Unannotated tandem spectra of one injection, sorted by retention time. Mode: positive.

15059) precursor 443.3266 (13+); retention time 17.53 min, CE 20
43.054 2, 45.047 2, 46.063 2, 55.053 2, 57.069 4, 59.030 2, 67.053 2, 75.025 6, 157.121 2, 158.134 4, 159.139 2, 176.144 21, 184.070 2, 266.284 2, 304.186 2, 424.390 56, 424.457 2, 425.391 19, 426.366 3, 426.398 3, 443.327 100, 445.332 4

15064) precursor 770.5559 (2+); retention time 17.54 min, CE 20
124.997 6, 146.979 9, 184.070 100, 185.071 6, 552.497 3, 575.496 3, 597.476 4, 599.490 4, 756.540 4, 758.556 12, 759.559 9, 760.570 13, 761.575 6, 762.586 3, 768.574 5, 772.515 3, 780.540 14, 781.539 7, 782.555 18, 782.603 3, 783.561 9, 784.553 5

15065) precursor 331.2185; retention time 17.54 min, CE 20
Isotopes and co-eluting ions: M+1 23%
45.033 65, 71.927 15, 110.932 15, 112.880 15, 160.112 50, 175.217 15, 193.079 15, 193.951 15, 233.283 15, 277.103 15, 331.216 100

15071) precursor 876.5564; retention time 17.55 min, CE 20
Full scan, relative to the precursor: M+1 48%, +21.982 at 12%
184.072 100, 599.482 55, 601.509 40, 603.523 63, 605.525 36, 623.486 43, 625.506 69, 626.512 57, 627.536 46, 652.597 39, 749.491 63, 750.531 36, 780.542 37, 806.523 40, 806.559 39, 807.560 71, 808.560 52, 809.576 42, 848.527 42, 854.825 37, 871.026 40, 876.557 63

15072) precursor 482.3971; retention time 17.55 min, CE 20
45.033 100, 56.923 5, 99.060 5, 118.017 5, 126.161 5, 133.082 22, 168.088 5, 170.998 15, 177.108 43, 191.111 11, 235.024 21, 235.854 5, 265.042 36, 265.079 21, 268.135 5, 271.703 5, 283.172 90, 298.951 5, 344.998 14, 403.071 19, 421.082 11, 482.394 14

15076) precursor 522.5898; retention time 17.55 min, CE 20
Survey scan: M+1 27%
46.065 14, 79.082 1, 95.938 1, 99.985 1, 152.025 1, 192.782 1, 213.751 1, 229.965 1, 269.253 1, 270.310 10, 271.314 4, 298.341 10, 298.369 5, 299.342 5, 312.915 1, 323.997 6, 381.091 4, 477.306 1, 479.276 5, 504.351 3, 508.579 7, 522.587 100

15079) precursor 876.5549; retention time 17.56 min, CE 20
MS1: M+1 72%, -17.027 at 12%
146.979 21, 184.075 59, 293.171 23, 383.332 25, 399.233 25, 403.203 20, 597.491 23, 603.516 22, 623.491 27, 625.512 40, 626.513 45, 762.575 26, 774.558 23, 806.554 24, 808.570 100, 809.580 29, 811.597 29, 834.642 26, 835.661 26, 874.526 27, 874.549 38, 876.559 50

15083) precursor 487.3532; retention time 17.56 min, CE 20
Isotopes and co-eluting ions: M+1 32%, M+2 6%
46.064 4, 223.024 1, 268.815 2, 271.147 3, 280.181 2, 424.393 3, 425.392 2, 442.186 2, 487.353 100

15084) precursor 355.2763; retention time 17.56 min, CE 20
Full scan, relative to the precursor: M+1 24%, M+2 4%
49.947 1, 58.064 3, 71.927 1, 80.946 3, 113.057 1, 142.854 1, 151.108 1, 157.815 1, 166.031 3, 225.832 1, 236.856 1, 248.045 1, 249.825 1, 260.728 1, 264.114 1, 266.783 3, 296.223 1, 310.163 1, 327.981 1, 337.935 1, 343.354 1, 355.277 100

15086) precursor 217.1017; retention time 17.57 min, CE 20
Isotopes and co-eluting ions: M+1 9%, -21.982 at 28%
47.912 33, 53.976 33, 55.018 33, 73.989 33, 85.035 33, 136.891 33, 139.949 33, 156.051 33, 156.126 33, 164.030 33, 195.884 33, 217.099 100

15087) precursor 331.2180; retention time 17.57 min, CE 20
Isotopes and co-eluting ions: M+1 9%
44.965 15, 45.058 15, 91.057 100, 112.860 15, 118.149 15, 124.977 15, 127.109 61, 133.943 15, 136.946 15, 143.123 15, 154.047 15, 194.830 15, 194.953 15, 214.006 15, 215.056 15, 219.188 15, 220.208 15, 275.103 15, 283.807 15, 331.218 94

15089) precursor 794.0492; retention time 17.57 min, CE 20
57.069 8, 124.997 6, 146.980 100, 184.070 65, 575.494 6, 577.508 8, 597.477 24, 598.482 8, 599.487 7, 601.509 8, 603.519 17, 623.493 5, 625.509 15, 723.474 10, 749.498 12, 758.559 6, 760.577 6, 780.539 57, 781.540 22, 782.555 30, 783.558 22, 784.563 5

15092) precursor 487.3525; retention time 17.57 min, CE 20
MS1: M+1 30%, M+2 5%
47.947 1, 81.028 1, 121.064 3, 128.149 2, 140.903 1, 141.112 1, 167.073 4, 197.829 1, 210.138 1, 238.995 1, 285.693 1, 289.970 1, 292.980 1, 305.154 2, 323.977 1, 343.051 1, 343.174 2, 347.918 1, 441.312 1, 455.113 3, 482.021 2, 487.351 100

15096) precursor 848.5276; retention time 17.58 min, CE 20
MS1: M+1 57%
146.979 100, 184.071 17, 200.182 11, 466.231 9, 575.492 11, 576.502 16, 577.506 21, 597.478 60, 598.483 19, 599.491 46, 600.500 20, 679.903 10, 721.466 22, 723.479 23, 724.488 15, 780.540 53, 781.550 28, 782.556 55, 783.561 22, 808.559 11, 823.682 10, 848.525 82

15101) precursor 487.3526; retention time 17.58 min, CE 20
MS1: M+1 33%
45.032 6, 146.109 2, 206.107 2, 325.183 1, 423.376 2, 463.364 1, 487.352 100

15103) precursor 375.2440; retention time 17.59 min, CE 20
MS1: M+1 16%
57.069 13, 76.023 1, 163.139 1, 184.069 6, 202.230 1, 212.098 1, 222.903 1, 249.104 2, 250.161 1, 276.742 1, 334.040 1, 364.397 1, 375.245 100

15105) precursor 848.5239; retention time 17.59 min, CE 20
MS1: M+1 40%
146.979 93, 184.071 14, 304.088 11, 443.247 9, 575.496 21, 576.497 19, 577.507 21, 597.477 100, 598.483 11, 599.491 16, 600.495 9, 721.464 21, 722.476 12, 723.477 29, 724.487 12, 780.538 94, 780.688 10, 781.542 25, 782.556 39, 783.553 34, 846.615 13, 848.527 67

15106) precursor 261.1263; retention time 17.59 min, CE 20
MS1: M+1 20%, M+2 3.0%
74.890 7, 100.084 3, 125.065 3, 196.236 3, 203.978 3, 226.167 3, 246.813 3, 255.923 3, 261.127 100

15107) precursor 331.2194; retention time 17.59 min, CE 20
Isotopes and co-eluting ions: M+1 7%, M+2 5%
86.962 24, 148.948 24, 203.036 24, 228.081 24, 231.182 24, 240.267 65, 248.104 24, 263.925 24, 265.115 27, 331.220 100

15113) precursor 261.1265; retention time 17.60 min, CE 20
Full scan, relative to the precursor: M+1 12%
57.069 44, 65.011 6, 75.880 6, 83.966 6, 144.920 6, 225.983 6, 229.060 31, 261.126 100

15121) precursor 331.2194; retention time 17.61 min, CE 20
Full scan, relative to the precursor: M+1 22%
58.065 59, 120.882 9, 161.857 9, 209.874 9, 253.916 9, 304.016 9, 322.265 9, 331.220 100

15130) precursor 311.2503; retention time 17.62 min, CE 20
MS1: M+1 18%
45.032 54, 53.083 9, 54.969 9, 91.968 9, 153.981 9, 163.038 55, 165.163 17, 173.107 9, 243.099 9, 248.238 9, 251.757 9, 264.252 9, 271.221 25, 275.932 9, 281.727 9, 287.023 9, 293.209 20, 304.197 9, 311.249 100

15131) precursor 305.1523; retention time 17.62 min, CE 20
45.032 34, 46.727 5, 47.106 5, 48.427 5, 52.220 5, 54.904 5, 64.808 5, 67.756 5, 91.055 36, 129.983 21, 212.235 33, 213.239 18, 305.151 100

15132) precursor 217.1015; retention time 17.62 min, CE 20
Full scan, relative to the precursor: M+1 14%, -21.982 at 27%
80.926 9, 129.842 9, 164.906 9, 195.867 9, 196.025 9, 204.984 9, 211.873 9, 215.116 10, 217.102 100

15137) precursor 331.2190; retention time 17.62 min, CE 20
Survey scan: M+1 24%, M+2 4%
66.991 13, 80.074 69, 109.109 60, 137.932 13, 194.970 13, 219.954 13, 228.765 13, 243.018 13, 250.735 13, 261.126 84, 298.250 13, 312.115 13, 331.218 100

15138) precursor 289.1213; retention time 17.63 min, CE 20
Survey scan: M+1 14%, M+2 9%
43.048 11, 54.075 11, 81.890 11, 84.864 11, 107.871 11, 116.889 11, 117.057 42, 144.161 11, 160.125 23, 232.259 12, 270.823 11, 273.265 11, 289.120 100

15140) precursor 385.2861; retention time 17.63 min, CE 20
48.541 6, 50.300 6, 51.420 6, 58.817 6, 80.485 6, 81.069 29, 81.879 6, 82.975 6, 86.094 13, 101.111 6, 128.303 6, 132.193 6, 139.589 6, 142.535 6, 145.250 6, 145.602 6, 153.163 6, 184.070 20, 264.268 25, 324.158 6, 356.300 6, 385.288 100

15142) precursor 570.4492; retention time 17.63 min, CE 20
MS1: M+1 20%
45.032 50, 74.890 7, 75.034 7, 90.974 7, 109.904 7, 133.082 19, 148.928 7, 171.099 29, 173.990 7, 191.190 7, 198.143 7, 220.238 7, 220.273 7, 221.282 7, 283.169 38, 315.288 36, 371.219 100, 372.219 20, 372.236 19, 467.057 17, 568.565 43, 570.444 46

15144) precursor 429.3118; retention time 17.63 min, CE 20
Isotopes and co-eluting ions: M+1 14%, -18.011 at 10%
57.070 24, 62.084 4, 78.959 4, 90.971 11, 103.947 4, 121.066 20, 122.015 4, 144.134 19, 153.906 4, 159.002 4, 187.868 4, 210.977 4, 251.737 4, 253.871 4, 298.951 4, 326.303 17, 341.661 4, 348.182 4, 359.767 4, 401.945 13, 410.336 9, 429.315 100

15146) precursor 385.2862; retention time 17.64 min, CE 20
60.043 39, 82.064 31, 115.967 4, 125.000 32, 133.844 4, 163.111 15, 177.109 23, 184.070 19, 218.987 4, 228.746 4, 264.263 18, 278.864 4, 305.220 4, 311.676 4, 323.320 17, 324.339 4, 326.338 12, 379.020 4, 385.289 100

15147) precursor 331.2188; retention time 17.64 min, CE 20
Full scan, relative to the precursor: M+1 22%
45.914 16, 71.086 100, 103.003 16, 125.129 16, 128.992 16, 129.985 47, 173.112 65, 186.057 16, 220.273 16, 228.172 76, 274.082 16, 290.902 16, 308.698 16, 312.323 58

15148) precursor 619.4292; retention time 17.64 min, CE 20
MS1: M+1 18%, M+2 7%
42.960 2, 45.925 2, 47.982 2, 73.911 2, 105.849 2, 107.103 2, 118.962 2, 153.871 2, 175.070 9, 181.978 2, 245.169 2, 292.230 12, 309.319 7, 310.307 7, 310.329 6, 353.313 9, 385.263 9, 437.226 9, 445.431 2, 586.353 16, 602.585 5, 619.431 100

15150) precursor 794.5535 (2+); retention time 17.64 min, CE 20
146.979 58, 184.070 100, 263.233 9, 575.496 12, 597.474 14, 599.495 13, 600.492 8, 623.492 7, 626.572 8, 652.593 8, 780.540 48, 781.542 20, 782.553 49, 783.560 19, 792.577 9, 796.515 20, 806.555 18, 807.558 13, 808.569 60, 809.577 25, 810.581 19, 811.587 9

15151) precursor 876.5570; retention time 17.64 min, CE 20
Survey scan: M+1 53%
146.980 98, 162.957 28, 184.068 55, 536.503 26, 597.468 34, 623.489 40, 624.502 32, 624.555 33, 625.505 70, 626.510 32, 627.515 33, 681.464 27, 722.462 25, 749.496 40, 807.553 42, 808.572 78, 809.569 41, 810.638 41, 833.381 26, 835.643 38, 840.326 30, 876.558 100

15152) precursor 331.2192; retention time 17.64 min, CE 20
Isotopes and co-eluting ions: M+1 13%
71.087 65, 80.957 15, 111.940 15, 157.811 15, 158.040 15, 177.126 58, 223.018 100, 254.211 15, 268.197 15

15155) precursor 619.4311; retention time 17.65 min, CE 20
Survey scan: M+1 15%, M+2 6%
126.850 2, 149.924 8, 191.040 2, 196.858 2, 211.245 2, 216.002 2, 220.904 2, 230.900 2, 245.280 2, 264.265 6, 280.262 9, 310.302 13, 338.349 13, 403.238 11, 447.241 3, 452.257 8, 452.311 5, 499.352 10, 572.990 16, 602.577 6, 617.448 5, 619.430 100

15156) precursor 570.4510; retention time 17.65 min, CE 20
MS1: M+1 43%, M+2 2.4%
45.033 55, 46.037 28, 47.912 5, 125.095 24, 162.906 5, 201.103 5, 218.127 30, 223.149 5, 225.907 5, 229.203 5, 267.230 5, 309.187 19, 327.193 19, 342.725 5, 353.210 34, 363.977 5, 371.220 100, 372.224 42, 378.317 5, 427.305 12, 568.572 19, 570.455 35

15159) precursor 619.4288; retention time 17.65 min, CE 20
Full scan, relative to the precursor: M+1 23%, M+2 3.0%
47.910 2, 114.997 2, 134.037 2, 164.032 2, 164.924 3, 177.101 2, 180.839 2, 263.050 2, 280.256 9, 294.920 7, 339.289 2, 343.989 2, 357.172 2, 362.827 2, 371.252 2, 431.356 5, 477.790 2, 556.761 2, 573.393 3, 604.405 8, 617.540 8, 619.430 100

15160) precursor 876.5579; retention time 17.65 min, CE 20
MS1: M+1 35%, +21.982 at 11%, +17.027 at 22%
86.096 32, 146.980 98, 184.068 55, 209.114 31, 468.249 27, 603.523 54, 623.484 47, 625.508 44, 654.605 26, 721.464 51, 760.569 38, 761.569 60, 762.574 28, 773.494 26, 776.581 39, 780.534 68, 782.554 42, 808.572 100, 833.579 29, 844.742 34, 874.536 38, 876.560 42

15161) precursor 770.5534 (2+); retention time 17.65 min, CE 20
124.998 10, 146.978 8, 184.070 100, 185.074 6, 417.032 4, 577.506 3, 597.476 6, 598.477 3, 599.493 6, 600.492 3, 757.544 7, 758.558 17, 759.554 4, 760.571 15, 761.570 7, 762.577 3, 768.579 4, 780.540 15, 781.538 10, 782.555 21, 783.554 7, 784.560 3

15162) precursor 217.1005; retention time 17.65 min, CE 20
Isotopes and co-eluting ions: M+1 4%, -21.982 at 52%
80.919 23, 103.857 23, 104.976 23, 123.021 23, 166.937 23, 188.822 23, 206.988 23, 207.019 23, 217.103 100

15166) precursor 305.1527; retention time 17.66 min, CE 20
42.040 3, 43.053 16, 51.423 3, 56.056 13, 70.063 14, 80.889 9, 85.996 14, 179.140 12, 212.233 57, 215.085 19, 305.153 100

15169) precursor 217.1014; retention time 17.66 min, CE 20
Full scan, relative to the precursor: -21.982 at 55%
50.079 6, 55.054 29, 212.996 6, 213.937 6, 217.101 100

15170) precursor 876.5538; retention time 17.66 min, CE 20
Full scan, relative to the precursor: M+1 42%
73.026 27, 146.979 93, 184.069 100, 309.270 22, 498.337 19, 603.528 38, 623.491 56, 625.510 51, 626.568 20, 650.506 22, 652.573 20, 696.547 19, 721.469 24, 780.530 64, 782.557 21, 788.516 18, 806.554 27, 807.629 26, 808.571 59, 809.575 24, 874.563 19, 876.557 70

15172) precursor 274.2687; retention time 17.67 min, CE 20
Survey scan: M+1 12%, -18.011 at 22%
43.053 21, 57.057 3, 67.888 3, 83.021 17, 134.996 3, 167.874 3, 215.882 3, 230.041 3, 268.959 3, 274.269 100

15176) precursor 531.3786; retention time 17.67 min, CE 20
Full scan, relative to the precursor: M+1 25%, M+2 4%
72.078 4, 93.064 1, 119.083 5, 155.067 4, 178.933 1, 194.198 1, 196.084 1, 202.052 1, 206.789 1, 248.205 4, 256.250 1, 256.817 1, 280.063 4, 291.344 1, 335.248 3, 349.174 3, 382.430 1, 425.396 2, 442.312 2, 464.381 2, 485.344 6, 531.378 100

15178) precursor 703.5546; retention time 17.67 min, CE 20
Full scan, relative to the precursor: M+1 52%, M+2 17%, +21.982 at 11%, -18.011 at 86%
86.094 3, 124.998 14, 131.084 3, 136.046 6, 145.095 4, 148.130 7, 155.007 3, 158.961 3, 184.070 69, 185.075 6, 208.100 3, 264.234 5, 333.198 40, 334.202 6, 335.214 66, 336.219 11, 337.224 6, 338.371 3, 375.242 3, 413.272 4, 701.538 34, 703.554 100

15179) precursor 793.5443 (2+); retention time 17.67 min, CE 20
146.979 100, 184.071 67, 185.073 8, 576.494 12, 597.474 10, 599.490 9, 603.524 9, 625.508 17, 626.574 9, 721.456 10, 723.479 8, 759.564 8, 780.539 46, 781.545 22, 782.555 36, 783.552 19, 784.570 8, 806.553 20, 807.556 17, 808.572 48, 809.571 17, 810.585 15

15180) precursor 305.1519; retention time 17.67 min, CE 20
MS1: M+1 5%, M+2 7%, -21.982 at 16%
57.027 6, 59.933 6, 60.043 23, 61.019 6, 165.023 6, 224.977 6, 239.208 6, 272.315 6, 289.245 26, 305.153 100

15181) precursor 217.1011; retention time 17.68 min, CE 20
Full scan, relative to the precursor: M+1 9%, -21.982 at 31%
92.114 23, 113.931 23, 124.963 23, 133.903 23, 217.100 100

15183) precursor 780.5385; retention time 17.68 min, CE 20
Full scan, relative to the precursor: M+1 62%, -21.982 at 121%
109.099 4, 123.115 4, 146.979 76, 184.070 23, 239.234 7, 263.234 4, 441.231 6, 445.262 3, 575.495 22, 576.500 4, 577.508 13, 578.512 5, 597.476 32, 598.478 8, 599.488 28, 600.493 9, 721.467 14, 722.466 8, 723.478 8, 724.490 3, 758.556 4, 780.536 100

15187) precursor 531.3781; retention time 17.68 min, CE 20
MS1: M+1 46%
54.977 1, 58.064 2, 74.944 1, 83.921 1, 168.935 1, 191.157 1, 198.145 2, 208.233 1, 226.210 1, 265.767 1, 283.249 1, 287.049 1, 290.002 1, 298.321 1, 330.145 1, 414.859 1, 417.704 1, 426.496 1, 482.329 1, 515.122 1, 529.413 1, 531.379 100

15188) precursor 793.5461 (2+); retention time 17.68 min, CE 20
146.979 88, 184.069 54, 185.073 10, 441.233 12, 465.233 17, 575.495 20, 577.509 20, 597.478 33, 623.488 11, 758.554 10, 780.537 100, 781.540 45, 782.554 40, 783.560 20, 796.513 17, 796.608 16, 806.554 24, 807.563 12, 808.568 62, 809.575 27, 810.585 18, 811.595 14

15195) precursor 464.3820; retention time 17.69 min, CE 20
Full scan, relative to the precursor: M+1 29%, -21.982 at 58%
40.960 3, 41.041 1, 42.999 1, 45.034 5, 51.060 1, 69.098 1, 107.098 1, 143.061 1, 151.804 1, 155.094 1, 156.071 3, 163.943 1, 191.218 1, 199.089 3, 233.890 1, 245.100 3, 303.218 4, 321.892 3, 387.076 2, 397.666 1, 398.292 2, 464.382 100

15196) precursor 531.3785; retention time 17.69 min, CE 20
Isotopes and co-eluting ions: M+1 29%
126.066 1, 215.790 1, 216.992 1, 245.034 1, 255.280 1, 267.867 1, 295.110 1, 314.898 1, 349.171 4, 383.082 1, 463.517 1, 472.001 1, 483.683 1, 502.582 1, 531.380 100

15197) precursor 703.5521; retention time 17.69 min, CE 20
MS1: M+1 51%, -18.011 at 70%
45.032 5, 124.997 3, 164.920 4, 184.070 42, 184.092 2, 185.075 7, 195.095 4, 203.174 4, 281.047 4, 289.287 3, 333.198 26, 334.202 5, 335.213 48, 335.242 3, 336.218 11, 337.218 5, 503.307 2, 684.530 2, 687.992 7, 701.537 35, 701.580 2, 703.552 100

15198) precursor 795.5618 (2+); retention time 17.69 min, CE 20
146.979 68, 162.954 8, 184.071 100, 185.075 8, 623.492 8, 625.501 11, 626.574 11, 758.563 10, 759.557 9, 780.541 57, 781.550 26, 782.554 42, 783.561 16, 797.515 12, 798.523 12, 806.556 22, 807.558 12, 807.623 9, 808.570 46, 809.572 16, 809.634 11, 810.587 14

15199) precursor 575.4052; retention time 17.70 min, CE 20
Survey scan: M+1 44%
43.017 6, 73.064 7, 85.898 1, 103.995 1, 117.841 2, 126.980 1, 136.046 19, 184.815 1, 198.145 7, 217.002 4, 220.161 1, 237.033 5, 289.975 1, 296.174 1, 339.251 5, 368.917 1, 405.884 1, 454.286 3, 464.383 6, 505.230 5, 506.033 6, 575.405 100

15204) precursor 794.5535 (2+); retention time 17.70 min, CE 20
124.997 8, 146.979 39, 184.071 100, 577.513 8, 597.477 12, 599.492 10, 625.508 7, 780.508 8, 780.539 56, 781.542 45, 782.553 35, 783.561 16, 784.565 9, 794.561 11, 796.516 18, 806.555 13, 807.559 12, 807.631 8, 808.568 29, 809.574 17, 810.586 9, 811.591 9

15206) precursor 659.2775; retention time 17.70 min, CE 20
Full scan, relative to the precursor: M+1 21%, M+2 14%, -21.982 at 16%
70.021 3, 136.050 21, 311.136 3, 318.221 7, 339.381 3, 396.806 3, 458.334 3, 459.269 15, 495.808 3, 517.657 3, 587.137 3, 591.489 5, 592.676 6, 600.631 3, 610.770 3, 659.276 100

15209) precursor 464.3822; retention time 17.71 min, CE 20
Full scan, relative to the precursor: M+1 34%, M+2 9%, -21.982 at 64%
43.017 3, 128.043 1, 133.083 2, 162.983 2, 193.814 1, 264.287 1, 365.261 2, 385.284 2, 407.271 1, 464.382 100

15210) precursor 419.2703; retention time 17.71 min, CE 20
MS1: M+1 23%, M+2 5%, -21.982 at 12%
57.068 6, 59.989 2, 73.954 1, 90.016 1, 95.085 2, 168.166 1, 172.112 2, 174.108 3, 181.199 1, 221.067 1, 240.145 3, 264.010 1, 271.022 1, 278.775 1, 293.255 1, 325.353 1, 332.342 1, 333.164 3, 336.189 3, 344.216 1, 403.383 2, 419.270 100

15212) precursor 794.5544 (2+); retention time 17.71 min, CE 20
124.997 10, 146.979 100, 184.070 92, 465.231 11, 575.493 18, 597.478 13, 599.488 15, 749.495 12, 780.539 72, 781.545 25, 782.556 58, 783.555 21, 796.515 17, 796.606 16, 797.516 15, 806.554 22, 807.555 18, 808.572 42, 809.574 33, 809.638 11, 810.587 26, 811.584 18

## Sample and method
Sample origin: Homo sapiens
Acquired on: Bruker TIMS tof MS
Sample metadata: extract: untreated raw urine; material: urine; factor: Metabolite peak Area; chromatography: Reversed phase; Bruker Intensity Solo 1.8 C18-2 (2.1 × 100 mm 1.8 μm 90 Å); sample source: Urine
Data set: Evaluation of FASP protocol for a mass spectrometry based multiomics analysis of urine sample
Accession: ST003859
